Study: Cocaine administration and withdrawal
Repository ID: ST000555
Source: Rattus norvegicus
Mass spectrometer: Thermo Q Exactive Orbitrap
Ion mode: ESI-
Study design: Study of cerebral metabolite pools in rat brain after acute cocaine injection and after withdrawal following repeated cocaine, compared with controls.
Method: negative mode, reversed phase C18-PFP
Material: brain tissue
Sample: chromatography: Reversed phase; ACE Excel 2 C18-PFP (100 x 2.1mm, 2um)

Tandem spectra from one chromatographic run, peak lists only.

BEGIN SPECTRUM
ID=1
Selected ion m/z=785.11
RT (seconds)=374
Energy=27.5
m/z (Th),abundance
280.44,25
281.28,63
301.23,76
365.42,100
366.52,40
500.64,48
501.43,32
502.20,44
527.36,35
546.35,32
651.69,31
696.55,59
697.35,48
703.80,38
708.27,44
723.48,58
740.46,35
742.26,26
753.58,70
754.79,78
762.88,41
766.29,55
END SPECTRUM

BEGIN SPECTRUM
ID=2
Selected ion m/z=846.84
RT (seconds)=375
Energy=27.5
m/z (Th),abundance
269.34,17
405.31,12
520.35,14
567.10,14
579.78,11
608.14,12
685.60,63
697.46,14
698.33,12
713.34,11
722.87,18
723.84,52
724.59,55
725.37,17
755.29,12
757.75,11
768.34,12
769.82,15
781.80,19
783.42,100
784.36,23
801.98,13
END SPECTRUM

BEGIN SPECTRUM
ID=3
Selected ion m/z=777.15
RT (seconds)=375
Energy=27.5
m/z (Th),abundance
281.43,12
499.45,10
640.49,9
643.38,46
670.92,100
671.70,9
672.65,7
687.65,15
703.49,8
715.23,11
716.09,9
719.56,50
733.01,45
733.73,9
750.89,10
753.42,10
754.69,8
755.33,10
755.96,20
757.60,19
759.67,8
760.75,11
END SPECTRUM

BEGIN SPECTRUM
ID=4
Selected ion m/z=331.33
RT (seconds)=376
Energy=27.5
m/z (Th),abundance
313.29,100
314.26,23
END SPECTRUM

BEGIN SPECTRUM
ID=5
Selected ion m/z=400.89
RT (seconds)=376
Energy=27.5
m/z (Th),abundance
294.90,87
296.00,5
400.87,100
END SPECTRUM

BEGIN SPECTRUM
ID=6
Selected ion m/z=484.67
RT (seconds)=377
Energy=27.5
m/z (Th),abundance
440.81,100
END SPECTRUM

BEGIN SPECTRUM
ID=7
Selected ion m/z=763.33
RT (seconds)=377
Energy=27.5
m/z (Th),abundance
616.43,100
642.56,17
701.69,7
744.63,4
END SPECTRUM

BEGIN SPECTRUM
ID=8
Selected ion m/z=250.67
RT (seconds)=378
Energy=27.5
m/z (Th),abundance
100.96,4
177.66,5
179.23,8
188.84,24
205.57,11
206.58,100
207.24,6
218.29,12
233.03,13
234.17,6
234.98,11
END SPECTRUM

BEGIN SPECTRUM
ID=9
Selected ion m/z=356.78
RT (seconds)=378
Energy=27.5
m/z (Th),abundance
294.97,100
310.72,9
311.54,9
312.47,90
336.93,8
339.26,6
END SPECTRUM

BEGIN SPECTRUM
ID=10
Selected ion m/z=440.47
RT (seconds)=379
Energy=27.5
m/z (Th),abundance
334.97,6
378.61,9
394.92,39
396.17,5
401.00,100
412.85,9
418.32,6
419.11,8
427.86,5
430.84,23
END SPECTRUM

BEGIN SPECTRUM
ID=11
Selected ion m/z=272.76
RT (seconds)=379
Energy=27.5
m/z (Th),abundance
229.00,100
END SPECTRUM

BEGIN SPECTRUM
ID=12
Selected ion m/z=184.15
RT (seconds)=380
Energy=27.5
m/z (Th),abundance
69.04,9
71.11,7
88.93,59
94.82,4
96.85,18
101.04,9
109.10,16
125.04,7
139.06,100
140.33,16
141.10,23
153.04,5
155.12,10
157.05,7
163.87,16
165.02,45
165.91,5
167.08,24
END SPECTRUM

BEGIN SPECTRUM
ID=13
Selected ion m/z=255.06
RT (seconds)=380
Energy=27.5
m/z (Th),abundance
211.06,13
236.86,100
237.81,19
255.24,49
END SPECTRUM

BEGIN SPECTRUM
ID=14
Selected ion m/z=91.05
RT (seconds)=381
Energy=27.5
m/z (Th),abundance
58.96,7
70.98,10
89.00,3
90.92,100
END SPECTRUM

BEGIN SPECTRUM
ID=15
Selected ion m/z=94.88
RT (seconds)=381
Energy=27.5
m/z (Th),abundance
94.16,12
95.01,100
END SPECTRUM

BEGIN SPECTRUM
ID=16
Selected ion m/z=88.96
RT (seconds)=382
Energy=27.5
m/z (Th),abundance
88.87,100
END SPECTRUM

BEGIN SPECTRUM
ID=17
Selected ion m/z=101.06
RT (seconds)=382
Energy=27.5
m/z (Th),abundance
57.05,17
100.97,100
END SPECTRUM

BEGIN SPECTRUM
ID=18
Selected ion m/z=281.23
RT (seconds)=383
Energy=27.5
m/z (Th),abundance
155.01,6
235.12,9
236.71,100
250.18,4
251.26,4
258.92,13
260.01,17
262.09,24
262.96,68
263.96,4
271.14,5
271.95,18
END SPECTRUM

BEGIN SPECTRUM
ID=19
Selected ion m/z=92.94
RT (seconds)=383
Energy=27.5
m/z (Th),abundance
92.89,100
END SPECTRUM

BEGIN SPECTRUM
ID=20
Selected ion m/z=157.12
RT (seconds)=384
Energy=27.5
m/z (Th),abundance
84.94,1
87.04,1
99.07,2
111.18,1
112.11,1
113.05,3
114.10,1
124.98,2
128.02,1
129.11,1
139.01,8
157.06,100
END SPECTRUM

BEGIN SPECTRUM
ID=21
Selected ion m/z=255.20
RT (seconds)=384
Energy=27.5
m/z (Th),abundance
236.85,100
237.97,5
254.88,14
END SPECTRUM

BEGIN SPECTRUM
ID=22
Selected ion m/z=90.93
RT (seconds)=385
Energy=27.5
m/z (Th),abundance
58.96,4
70.92,7
88.92,4
90.93,100
END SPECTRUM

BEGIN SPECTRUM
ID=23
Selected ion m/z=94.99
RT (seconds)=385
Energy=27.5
m/z (Th),abundance
94.88,100
END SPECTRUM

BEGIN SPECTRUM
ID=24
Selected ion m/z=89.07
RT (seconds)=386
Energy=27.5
m/z (Th),abundance
87.94,4
88.95,100
END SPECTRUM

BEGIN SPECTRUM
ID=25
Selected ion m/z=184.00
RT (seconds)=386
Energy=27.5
m/z (Th),abundance
59.07,11
85.83,4
89.02,57
92.11,7
92.86,6
96.77,15
100.95,4
109.08,5
113.07,20
115.85,10
123.06,20
139.05,100
140.32,11
141.08,8
147.02,10
155.08,8
157.02,5
165.05,72
166.12,9
184.06,21
END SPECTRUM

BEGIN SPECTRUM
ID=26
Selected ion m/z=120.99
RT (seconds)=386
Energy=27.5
m/z (Th),abundance
77.01,3
101.00,1
120.94,100
END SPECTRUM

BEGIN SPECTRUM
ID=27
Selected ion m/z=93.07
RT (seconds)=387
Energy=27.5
m/z (Th),abundance
92.92,100
END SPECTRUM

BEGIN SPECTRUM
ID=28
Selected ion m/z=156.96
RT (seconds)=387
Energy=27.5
m/z (Th),abundance
78.92,1
112.31,2
113.01,9
114.06,2
138.06,2
139.09,5
157.15,100
END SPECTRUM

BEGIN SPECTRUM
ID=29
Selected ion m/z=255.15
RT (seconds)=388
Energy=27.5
m/z (Th),abundance
236.79,100
237.90,6
254.93,20
END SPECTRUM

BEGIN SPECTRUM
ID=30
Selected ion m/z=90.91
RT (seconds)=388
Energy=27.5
m/z (Th),abundance
58.91,6
70.91,8
88.90,5
90.93,100
END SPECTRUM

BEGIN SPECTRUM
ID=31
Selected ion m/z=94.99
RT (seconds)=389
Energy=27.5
m/z (Th),abundance
94.07,8
94.98,100
END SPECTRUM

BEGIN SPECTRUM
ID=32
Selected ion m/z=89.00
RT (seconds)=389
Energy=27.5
m/z (Th),abundance
88.91,100
END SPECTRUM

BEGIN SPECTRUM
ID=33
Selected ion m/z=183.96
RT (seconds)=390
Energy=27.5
m/z (Th),abundance
57.11,15
69.00,15
88.97,89
92.91,13
97.07,9
98.07,6
101.12,20
102.92,7
109.07,25
118.99,4
121.93,6
123.92,5
125.90,5
138.98,100
141.15,12
153.13,10
155.13,26
164.85,64
166.07,18
167.11,27
END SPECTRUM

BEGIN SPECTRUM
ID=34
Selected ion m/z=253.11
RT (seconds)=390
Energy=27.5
m/z (Th),abundance
209.10,5
233.91,14
234.94,100
235.90,7
243.78,4
252.99,15
END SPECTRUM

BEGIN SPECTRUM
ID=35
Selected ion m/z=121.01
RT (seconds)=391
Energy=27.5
m/z (Th),abundance
76.99,4
101.05,1
120.94,100
END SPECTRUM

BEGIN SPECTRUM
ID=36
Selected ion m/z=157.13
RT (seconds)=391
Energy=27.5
m/z (Th),abundance
94.48,1
97.98,1
99.03,1
113.00,8
126.95,2
128.08,3
128.88,1
138.55,4
139.19,5
156.99,100
END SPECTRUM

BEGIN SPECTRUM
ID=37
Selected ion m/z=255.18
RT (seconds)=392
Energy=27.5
m/z (Th),abundance
236.01,6
236.87,100
238.03,5
246.70,9
255.12,15
END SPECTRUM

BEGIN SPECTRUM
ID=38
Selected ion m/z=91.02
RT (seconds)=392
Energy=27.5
m/z (Th),abundance
59.01,4
70.86,10
89.09,4
91.04,100
END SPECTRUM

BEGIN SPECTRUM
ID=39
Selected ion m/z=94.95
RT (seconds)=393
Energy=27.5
m/z (Th),abundance
94.86,100
END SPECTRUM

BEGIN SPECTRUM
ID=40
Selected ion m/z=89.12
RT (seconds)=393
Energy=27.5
m/z (Th),abundance
87.82,5
88.95,100
END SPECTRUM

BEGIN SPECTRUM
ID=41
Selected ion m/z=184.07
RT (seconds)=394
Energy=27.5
m/z (Th),abundance
57.23,7
86.98,5
88.92,100
93.09,8
97.01,25
111.15,8
119.00,12
123.08,5
123.99,8
138.97,94
140.02,19
141.09,56
150.88,10
153.00,17
155.05,16
164.87,68
166.00,10
166.99,8
END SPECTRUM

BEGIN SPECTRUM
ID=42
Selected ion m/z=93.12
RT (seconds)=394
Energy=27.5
m/z (Th),abundance
92.93,100
END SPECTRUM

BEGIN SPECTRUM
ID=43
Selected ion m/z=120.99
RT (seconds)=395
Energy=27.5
m/z (Th),abundance
76.90,1
120.99,100
END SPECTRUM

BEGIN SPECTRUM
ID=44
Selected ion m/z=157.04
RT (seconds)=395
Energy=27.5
m/z (Th),abundance
85.10,1
95.09,1
101.10,2
111.28,1
112.96,6
125.10,1
127.90,2
129.05,2
138.37,2
139.06,4
157.03,100
END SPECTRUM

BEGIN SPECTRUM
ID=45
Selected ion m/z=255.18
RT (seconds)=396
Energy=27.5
m/z (Th),abundance
235.96,7
236.87,100
238.18,10
246.02,6
246.81,4
255.08,21
END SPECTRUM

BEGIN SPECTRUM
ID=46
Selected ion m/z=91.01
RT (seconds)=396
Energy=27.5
m/z (Th),abundance
58.96,4
70.85,9
89.00,6
90.97,100
END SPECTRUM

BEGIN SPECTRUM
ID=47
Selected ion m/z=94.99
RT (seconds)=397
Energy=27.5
m/z (Th),abundance
94.90,100
END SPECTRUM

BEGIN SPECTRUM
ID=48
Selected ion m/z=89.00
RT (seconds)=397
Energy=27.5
m/z (Th),abundance
59.02,1
70.97,1
88.84,100
END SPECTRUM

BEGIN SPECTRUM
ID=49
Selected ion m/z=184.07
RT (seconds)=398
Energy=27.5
m/z (Th),abundance
57.21,6
89.01,49
92.07,8
100.72,14
109.07,10
111.12,14
125.17,7
138.99,100
140.05,15
140.82,47
154.08,4
161.41,4
165.03,47
165.91,12
167.36,14
173.77,9
END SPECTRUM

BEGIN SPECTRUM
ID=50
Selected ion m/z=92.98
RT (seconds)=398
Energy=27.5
m/z (Th),abundance
92.93,100
END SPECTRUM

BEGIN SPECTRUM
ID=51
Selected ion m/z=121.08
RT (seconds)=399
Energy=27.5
m/z (Th),abundance
77.06,5
92.96,1
121.04,100
END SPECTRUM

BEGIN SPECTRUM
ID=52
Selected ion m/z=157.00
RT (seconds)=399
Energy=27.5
m/z (Th),abundance
57.24,1
95.01,1
98.91,1
100.89,1
111.12,1
111.93,1
113.00,9
128.11,2
128.93,2
138.76,7
147.83,1
148.92,1
156.98,100
END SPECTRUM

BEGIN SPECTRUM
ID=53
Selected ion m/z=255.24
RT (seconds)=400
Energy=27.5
m/z (Th),abundance
226.04,6
236.86,100
237.94,12
245.60,6
247.01,6
255.10,28
END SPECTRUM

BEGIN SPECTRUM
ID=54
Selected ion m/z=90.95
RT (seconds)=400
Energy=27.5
m/z (Th),abundance
59.05,5
70.98,8
88.98,4
90.90,100
END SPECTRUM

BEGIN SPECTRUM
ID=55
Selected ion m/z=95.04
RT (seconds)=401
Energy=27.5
m/z (Th),abundance
94.91,100
END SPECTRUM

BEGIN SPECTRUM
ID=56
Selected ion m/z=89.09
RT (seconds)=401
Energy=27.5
m/z (Th),abundance
71.07,1
88.91,100
END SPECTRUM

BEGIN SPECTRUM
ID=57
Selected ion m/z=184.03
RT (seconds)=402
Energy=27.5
m/z (Th),abundance
57.13,10
69.02,18
85.17,16
89.10,69
93.11,5
101.18,8
108.96,6
109.94,5
110.95,9
124.11,6
127.15,7
138.53,28
139.15,100
139.85,19
153.95,14
155.09,10
164.97,98
166.05,6
166.98,21
173.93,6
184.16,11
END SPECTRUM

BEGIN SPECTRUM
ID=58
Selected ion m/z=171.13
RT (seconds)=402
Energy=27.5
m/z (Th),abundance
79.06,1
125.00,3
125.93,3
127.06,23
139.24,2
143.15,1
152.24,5
153.07,11
153.97,3
171.15,100
END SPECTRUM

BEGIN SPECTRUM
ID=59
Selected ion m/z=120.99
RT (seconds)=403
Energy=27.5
m/z (Th),abundance
76.94,3
93.00,1
120.96,100
END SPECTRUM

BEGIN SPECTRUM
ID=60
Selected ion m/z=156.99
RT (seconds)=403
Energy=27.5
m/z (Th),abundance
100.98,1
110.97,3
112.95,12
114.00,1
127.98,1
137.92,1
139.06,8
141.87,1
157.12,100
END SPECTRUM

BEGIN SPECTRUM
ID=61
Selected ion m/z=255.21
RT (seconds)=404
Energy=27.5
m/z (Th),abundance
236.84,100
238.07,9
245.72,13
255.10,25
END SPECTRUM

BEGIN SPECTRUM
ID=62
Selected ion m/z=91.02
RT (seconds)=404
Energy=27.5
m/z (Th),abundance
59.00,5
71.03,7
88.96,3
90.85,100
END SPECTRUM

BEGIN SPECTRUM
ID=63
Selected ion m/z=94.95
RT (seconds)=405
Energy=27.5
m/z (Th),abundance
94.15,11
94.85,100
END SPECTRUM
